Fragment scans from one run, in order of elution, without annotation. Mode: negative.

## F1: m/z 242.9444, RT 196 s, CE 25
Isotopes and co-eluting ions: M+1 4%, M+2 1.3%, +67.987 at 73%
146.961 27
174.956 100

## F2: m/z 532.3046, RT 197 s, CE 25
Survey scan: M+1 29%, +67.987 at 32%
196.038 13
301.919 4
335.298 9
464.316 100

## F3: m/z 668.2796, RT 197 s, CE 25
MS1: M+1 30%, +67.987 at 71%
112.985 20
141.153 9
143.967 10
437.862 8
439.464 8
464.316 100
512.625 8
532.300 20
570.446 8

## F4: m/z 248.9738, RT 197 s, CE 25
112.985 85
180.912 13
180.924 7
248.974 100

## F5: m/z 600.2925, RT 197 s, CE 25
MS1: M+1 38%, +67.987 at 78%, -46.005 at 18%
110.078 6
112.985 7
124.019 6
134.884 6
191.947 8
213.996 7
301.909 7
301.940 9
464.316 100
502.296 6
532.299 18

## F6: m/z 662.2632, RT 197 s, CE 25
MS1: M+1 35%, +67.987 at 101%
164.927 13
174.957 26
215.954 21
548.269 100
548.362 12
548.387 10
594.276 41
616.252 20

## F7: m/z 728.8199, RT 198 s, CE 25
81.008 31
174.955 35
214.752 100
301.911 62
301.945 45
304.917 64
552.208 34

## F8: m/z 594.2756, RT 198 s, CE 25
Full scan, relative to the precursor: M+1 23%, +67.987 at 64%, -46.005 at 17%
92.042 12
131.128 10
164.927 34
174.956 14
223.966 26
270.771 11
301.921 28
347.135 12
464.316 24
548.267 100
570.321 13
594.273 54

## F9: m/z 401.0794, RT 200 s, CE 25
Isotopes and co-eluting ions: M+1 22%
112.985 98
174.956 24
180.972 25
214.099 31
248.904 26
264.937 29
301.927 48
313.099 48
331.110 100
357.091 77

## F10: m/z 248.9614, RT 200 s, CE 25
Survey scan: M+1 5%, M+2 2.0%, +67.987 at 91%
112.985 100
180.912 16
180.923 8

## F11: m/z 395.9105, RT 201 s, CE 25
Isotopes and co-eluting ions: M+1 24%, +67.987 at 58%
82.069 11
153.030 11
155.148 10
174.956 18
191.946 100
192.017 12
213.814 40
219.190 11
259.936 13
266.150 12
299.007 11
301.930 38

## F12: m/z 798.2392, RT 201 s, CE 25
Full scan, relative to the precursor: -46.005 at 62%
83.947 63
89.009 58
107.114 52
167.156 61
174.956 84
253.250 70
301.910 72
301.942 100
359.935 77
548.270 66
563.033 57
643.772 54

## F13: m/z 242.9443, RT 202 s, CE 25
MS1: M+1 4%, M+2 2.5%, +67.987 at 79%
146.961 26
174.956 100

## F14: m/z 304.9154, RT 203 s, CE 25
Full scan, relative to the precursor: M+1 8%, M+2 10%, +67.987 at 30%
146.961 16
174.956 100

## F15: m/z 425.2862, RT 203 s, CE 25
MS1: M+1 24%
87.044 19
112.985 27
158.978 24
174.956 100
207.070 16
215.141 34
248.903 20
288.937 71
301.914 23
347.307 49
391.294 88

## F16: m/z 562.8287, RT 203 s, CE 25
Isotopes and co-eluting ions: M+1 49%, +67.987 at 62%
83.927 70
174.955 77
217.962 100
286.317 75
286.354 75
301.922 97
381.440 78

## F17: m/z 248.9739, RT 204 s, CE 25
112.985 100
180.912 14
180.924 8
248.974 90

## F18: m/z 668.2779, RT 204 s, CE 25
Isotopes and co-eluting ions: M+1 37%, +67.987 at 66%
112.985 39
174.957 22
242.947 20
395.137 17
464.315 100

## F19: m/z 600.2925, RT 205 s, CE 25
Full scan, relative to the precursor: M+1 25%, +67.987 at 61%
160.816 13
174.956 19
191.945 17
215.916 24
301.923 23
305.371 15
464.315 100
532.306 23

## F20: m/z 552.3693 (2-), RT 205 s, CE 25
89.272 25
280.921 34
301.926 71
348.907 41
492.348 100
595.914 23

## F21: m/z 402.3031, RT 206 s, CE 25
112.985 32
129.974 51
133.852 21
164.072 37
174.955 27
198.923 23
214.960 51
252.268 23
256.095 30
265.891 26
301.929 44
349.130 26
402.305 100

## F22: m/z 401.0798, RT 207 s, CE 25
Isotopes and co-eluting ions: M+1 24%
112.985 100
174.956 16
180.973 18
225.917 14
232.892 14
248.908 29
264.938 25
301.922 46
307.023 20
313.100 51
331.108 99
357.091 84
396.038 14

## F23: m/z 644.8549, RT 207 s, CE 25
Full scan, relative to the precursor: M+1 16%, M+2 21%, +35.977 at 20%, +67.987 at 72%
77.100 6
86.112 5
154.002 7
174.956 16
176.851 6
197.062 6
213.980 10
214.004 11
301.936 15
304.915 100
321.659 7
372.906 8

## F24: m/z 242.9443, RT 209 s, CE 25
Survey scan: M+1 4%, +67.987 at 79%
146.961 26
174.956 100

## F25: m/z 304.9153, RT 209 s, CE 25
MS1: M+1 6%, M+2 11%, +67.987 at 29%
146.961 17
174.956 100

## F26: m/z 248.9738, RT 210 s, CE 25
112.985 100
180.912 14
180.923 10
248.974 82

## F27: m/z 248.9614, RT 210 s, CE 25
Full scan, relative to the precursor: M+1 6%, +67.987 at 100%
112.985 100
180.912 14
180.923 9

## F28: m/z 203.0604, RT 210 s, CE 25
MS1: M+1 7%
114.938 7
118.966 12
156.999 7
158.998 5
161.013 100
203.060 24

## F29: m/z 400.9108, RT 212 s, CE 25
112.985 100
115.119 17
146.015 16
173.164 15
185.008 18
240.207 19
248.908 19
264.875 25
264.938 34
277.320 15
301.920 16
313.101 48
331.109 99
333.002 21
357.091 72
386.371 18

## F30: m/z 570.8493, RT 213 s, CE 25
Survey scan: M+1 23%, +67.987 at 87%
112.985 11
174.955 47
215.160 29
301.923 20
304.914 100
434.874 42

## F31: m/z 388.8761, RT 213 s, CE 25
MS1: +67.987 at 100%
146.961 8
174.956 100
184.951 9
252.912 10
280.959 8
301.929 11

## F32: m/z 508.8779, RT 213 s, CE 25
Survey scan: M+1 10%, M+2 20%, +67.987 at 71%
174.956 46
215.100 6
301.939 5
304.876 5
304.915 100

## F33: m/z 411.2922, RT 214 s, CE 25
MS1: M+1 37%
119.014 2
178.850 3
190.928 3
206.916 7
206.972 4
274.906 7
301.929 4
411.292 100

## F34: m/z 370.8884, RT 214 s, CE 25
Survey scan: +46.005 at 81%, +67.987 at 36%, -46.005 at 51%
166.101 17
166.924 100
169.959 15
174.956 64
217.955 19
234.913 24
349.092 16

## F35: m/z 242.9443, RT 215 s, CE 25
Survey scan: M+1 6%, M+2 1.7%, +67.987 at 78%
146.961 28
174.956 100

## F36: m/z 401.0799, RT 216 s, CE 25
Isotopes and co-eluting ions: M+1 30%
112.985 99
180.974 26
217.837 16
224.176 14
248.905 21
264.875 34
264.939 21
297.164 15
313.100 45
331.110 100
333.006 18
357.090 50
357.306 15

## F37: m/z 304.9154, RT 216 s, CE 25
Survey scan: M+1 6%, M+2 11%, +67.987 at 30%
146.961 16
174.956 100

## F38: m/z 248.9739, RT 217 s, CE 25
112.985 100
180.912 15
180.923 9
248.974 94

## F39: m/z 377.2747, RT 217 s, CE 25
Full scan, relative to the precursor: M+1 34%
94.011 4
104.953 10
174.956 9
216.119 9
230.098 4
301.920 6
333.743 5
377.274 100

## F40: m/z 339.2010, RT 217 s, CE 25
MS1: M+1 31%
114.938 6
217.959 6
241.263 6
288.906 7
292.914 8
339.201 100

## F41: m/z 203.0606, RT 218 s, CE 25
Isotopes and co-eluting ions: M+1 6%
114.938 6
118.966 10
156.998 8
158.998 5
161.013 100
203.060 22

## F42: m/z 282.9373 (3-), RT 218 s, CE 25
90.541 9
128.423 9
132.723 10
134.336 11
146.961 100
146.982 14
152.977 24
154.107 10
154.421 10
174.956 12
214.831 27
214.949 25
301.918 21
410.223 10

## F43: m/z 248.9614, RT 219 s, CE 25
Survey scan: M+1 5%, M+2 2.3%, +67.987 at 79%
112.985 100
180.912 13
180.923 9

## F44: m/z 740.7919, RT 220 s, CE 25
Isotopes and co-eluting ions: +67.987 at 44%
102.087 42
112.985 89
197.832 43
215.182 74
248.957 46
301.924 100
417.893 44
468.837 53

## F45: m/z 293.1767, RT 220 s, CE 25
89.024 76
93.082 17
156.896 36
157.000 26
157.012 100
174.956 20
180.914 20
217.960 22
221.155 50
236.107 66
293.178 51

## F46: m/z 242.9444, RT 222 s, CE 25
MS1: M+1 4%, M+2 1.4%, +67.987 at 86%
146.961 27
174.956 100

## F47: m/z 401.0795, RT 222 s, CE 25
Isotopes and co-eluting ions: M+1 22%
99.861 15
112.985 100
174.956 20
180.973 24
214.767 33
248.906 15
264.877 22
264.939 21
267.876 15
293.691 15
301.928 30
307.025 16
313.099 47
331.112 70
357.088 78

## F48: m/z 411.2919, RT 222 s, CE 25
87.876 13
129.020 11
159.171 11
167.927 10
206.916 37
274.904 38
301.927 20
411.290 100

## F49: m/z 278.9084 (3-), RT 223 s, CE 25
90.622 6
95.213 5
102.956 8
120.952 6
120.962 6
148.957 100
150.602 5
161.296 6
161.428 6
164.927 27
165.536 6
174.956 33
215.154 8
222.924 8
250.921 63
301.928 11
478.491 5
506.503 6

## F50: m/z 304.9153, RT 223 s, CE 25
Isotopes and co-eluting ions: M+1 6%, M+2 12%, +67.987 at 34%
146.961 16
174.956 100

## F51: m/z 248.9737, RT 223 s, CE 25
112.985 100
180.912 13
180.923 9
248.974 94

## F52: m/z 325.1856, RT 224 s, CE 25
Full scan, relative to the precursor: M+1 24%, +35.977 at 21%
87.088 4
108.923 4
112.985 5
126.904 10
144.943 8
145.942 5
146.961 13
174.956 15
178.950 5
189.008 24
256.864 5
279.857 7
301.929 6
325.185 100

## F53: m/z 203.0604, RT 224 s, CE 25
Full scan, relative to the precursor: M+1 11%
114.938 10
118.966 10
156.999 7
158.998 4
161.013 100
203.061 23

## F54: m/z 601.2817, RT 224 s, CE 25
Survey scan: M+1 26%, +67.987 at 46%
85.914 5
99.931 5
123.072 6
129.095 5
160.112 6
162.927 7
196.193 7
293.259 6
301.916 19
465.305 100
507.302 8
533.295 26

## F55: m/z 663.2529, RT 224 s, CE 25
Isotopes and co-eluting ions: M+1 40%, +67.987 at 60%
174.956 32
301.904 11
301.944 9
338.938 6
465.307 18
595.266 100

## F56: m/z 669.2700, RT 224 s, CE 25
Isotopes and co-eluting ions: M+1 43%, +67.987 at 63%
95.955 6
112.985 10
170.103 7
182.979 6
213.988 20
301.925 22
334.737 6
368.755 6
413.294 7
462.072 6
465.307 100
533.296 17

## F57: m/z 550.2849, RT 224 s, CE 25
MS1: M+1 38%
96.959 7
119.031 6
174.955 9
216.803 5
278.915 48
301.926 23
346.902 11
415.321 6
465.306 100
550.285 65

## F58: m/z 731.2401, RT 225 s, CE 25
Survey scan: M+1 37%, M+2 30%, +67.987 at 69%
75.078 10
96.911 11
106.969 9
112.985 19
174.956 40
187.111 9
197.917 11
214.136 29
301.927 25
328.232 11
398.384 11
465.307 21
595.266 100
701.722 12
707.995 10

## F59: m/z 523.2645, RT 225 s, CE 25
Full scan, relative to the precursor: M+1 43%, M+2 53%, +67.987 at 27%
132.080 7
148.119 6
159.089 6
174.956 8
214.017 22
301.915 14
350.414 8
465.306 100
523.268 54

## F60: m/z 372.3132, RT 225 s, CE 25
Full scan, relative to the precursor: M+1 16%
174.956 100
215.898 8
235.927 9
301.917 7
304.916 48

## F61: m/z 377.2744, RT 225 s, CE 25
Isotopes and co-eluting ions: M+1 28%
102.874 8
104.953 12
174.956 15
277.970 9
301.932 16
377.275 100

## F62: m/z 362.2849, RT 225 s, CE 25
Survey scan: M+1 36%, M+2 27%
158.978 100
164.927 52
174.955 22
226.965 37
236.083 14
288.967 12
294.886 28
301.935 21

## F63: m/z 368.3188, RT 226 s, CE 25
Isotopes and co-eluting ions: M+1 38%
110.007 10
111.138 9
130.087 44
164.927 96
174.955 40
183.928 9
206.017 10
214.933 19
214.956 13
232.915 21
242.946 12
301.914 20
336.333 9
368.318 100

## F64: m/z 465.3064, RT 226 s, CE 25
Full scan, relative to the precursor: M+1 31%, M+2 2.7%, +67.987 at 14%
96.959 10
465.306 100

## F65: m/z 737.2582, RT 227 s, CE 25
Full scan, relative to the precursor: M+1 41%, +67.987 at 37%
78.934 11
102.956 20
112.985 18
118.115 13
179.122 16
180.869 13
180.973 16
216.124 16
365.808 12
465.308 100
532.835 16
533.293 67

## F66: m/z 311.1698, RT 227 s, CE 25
146.961 9
174.956 100
311.170 8

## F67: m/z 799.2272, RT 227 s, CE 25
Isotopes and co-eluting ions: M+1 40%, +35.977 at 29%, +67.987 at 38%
112.985 31
114.011 16
174.955 62
179.007 21
223.837 20
301.930 44
434.369 23
485.330 20
595.270 100
659.852 22
663.253 23

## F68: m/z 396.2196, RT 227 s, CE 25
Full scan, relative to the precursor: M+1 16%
109.878 5
135.849 4
146.832 5
174.956 15
191.946 39
192.930 7
209.022 5
214.802 6
214.822 9
228.876 6
289.321 5
301.912 8
346.884 5
396.220 100

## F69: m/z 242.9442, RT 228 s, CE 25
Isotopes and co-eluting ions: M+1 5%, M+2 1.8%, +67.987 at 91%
146.961 27
174.956 100

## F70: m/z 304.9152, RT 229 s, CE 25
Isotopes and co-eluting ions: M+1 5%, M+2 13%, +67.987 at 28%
146.961 17
174.956 100

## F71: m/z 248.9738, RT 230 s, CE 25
112.985 92
180.912 15
180.924 8
248.974 100

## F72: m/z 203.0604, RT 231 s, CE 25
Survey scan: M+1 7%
114.938 8
118.966 9
156.999 8
161.013 100
203.061 23

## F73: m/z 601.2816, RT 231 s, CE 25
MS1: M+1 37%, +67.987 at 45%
112.984 6
174.956 9
186.896 5
213.807 13
213.827 10
283.013 6
301.911 14
301.946 9
465.306 100
507.301 8
533.296 28

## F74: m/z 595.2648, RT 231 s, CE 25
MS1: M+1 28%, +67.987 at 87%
96.959 8
174.957 5
180.912 5
445.173 4
465.307 49
595.265 100

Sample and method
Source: Homo sapiens
Acquired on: ABI Sciex 6600 TripleTOF
Strain: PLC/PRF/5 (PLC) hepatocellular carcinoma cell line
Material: Cultured cells
Genotype: wild type
Run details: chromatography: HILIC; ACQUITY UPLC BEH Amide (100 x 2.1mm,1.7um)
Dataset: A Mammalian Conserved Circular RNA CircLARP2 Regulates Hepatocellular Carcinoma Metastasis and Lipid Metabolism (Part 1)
